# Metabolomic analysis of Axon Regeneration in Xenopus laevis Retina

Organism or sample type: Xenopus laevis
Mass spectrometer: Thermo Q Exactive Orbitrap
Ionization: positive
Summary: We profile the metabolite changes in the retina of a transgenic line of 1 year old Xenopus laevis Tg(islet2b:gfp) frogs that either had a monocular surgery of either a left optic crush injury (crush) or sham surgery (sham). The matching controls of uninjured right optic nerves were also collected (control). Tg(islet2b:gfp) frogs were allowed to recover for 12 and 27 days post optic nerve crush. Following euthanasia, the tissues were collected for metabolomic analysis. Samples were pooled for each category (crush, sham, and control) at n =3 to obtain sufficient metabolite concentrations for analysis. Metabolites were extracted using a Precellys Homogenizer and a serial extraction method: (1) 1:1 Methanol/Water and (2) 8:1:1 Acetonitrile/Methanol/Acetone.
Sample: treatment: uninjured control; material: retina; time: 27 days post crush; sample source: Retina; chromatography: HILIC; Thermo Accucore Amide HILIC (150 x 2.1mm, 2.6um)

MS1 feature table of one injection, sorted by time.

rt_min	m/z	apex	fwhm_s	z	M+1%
12.40	318.2912	1.5e5	3	1	13
12.40	127.1228	1.5e5	3	-	-
12.40	240.1798	1.5e5	4	-	-
12.40	336.2733	1.4e5	3	1	13
12.40	205.0789	1.4e5	6	-	-
12.40	268.2110	1.4e5	4	-	-
12.40	212.1486	1.4e5	4	-	-
12.40	346.3093	1.4e5	3	1	24
12.40	141.1383	1.3e5	4	-	-
12.54	105.0425	2.2e5	7	-	-
12.56	144.9818	1.7e5	5	-	-
12.66	88.1124	1.4e5	4	-	-
12.68	83.0608	1.2e6	4	1	5
12.68	79.9902	5.4e5	4	-	-
12.68	87.0921	3.3e5	5	-	-
12.68	115.1230	1.8e5	6	-	-
12.73	113.1074	1.2e6	3	1	6
12.73	88.1125	8.1e5	4	1	6
12.73	105.1105	7.0e5	4	1	4
12.73	102.1279	6.2e5	4	1	8
12.73	217.1041	2.9e5	3	1	10
12.73	111.0918	2.3e5	3	1	9
12.73	313.1975	2.2e5	3	1	16
12.73	255.1559	1.9e5	3	-	-
12.73	100.1123	1.6e5	4	-	-
12.73	103.0949	1.6e5	3	-	-
12.73	95.0607	1.5e5	3	-	-
12.73	97.0763	1.5e5	3	-	-
12.73	87.1002	1.4e5	4	-	-
12.75	279.0925	1.1e6	3	1	19
12.75	352.1814	8.7e5	3	1	25
12.75	332.3301	7.9e5	3	1	25
12.75	298.3096	6.0e5	3	1	21
12.75	102.0915	5.6e5	3	-	-
12.75	273.1664	5.3e5	3	1	13
12.75	324.1502	5.3e5	3	1	22
12.75	282.3147	5.1e5	3	1	16
12.75	304.2989	4.8e5	3	1	22
12.75	256.2991	4.5e5	3	1	18
12.75	144.9818	3.9e5	7	1	4
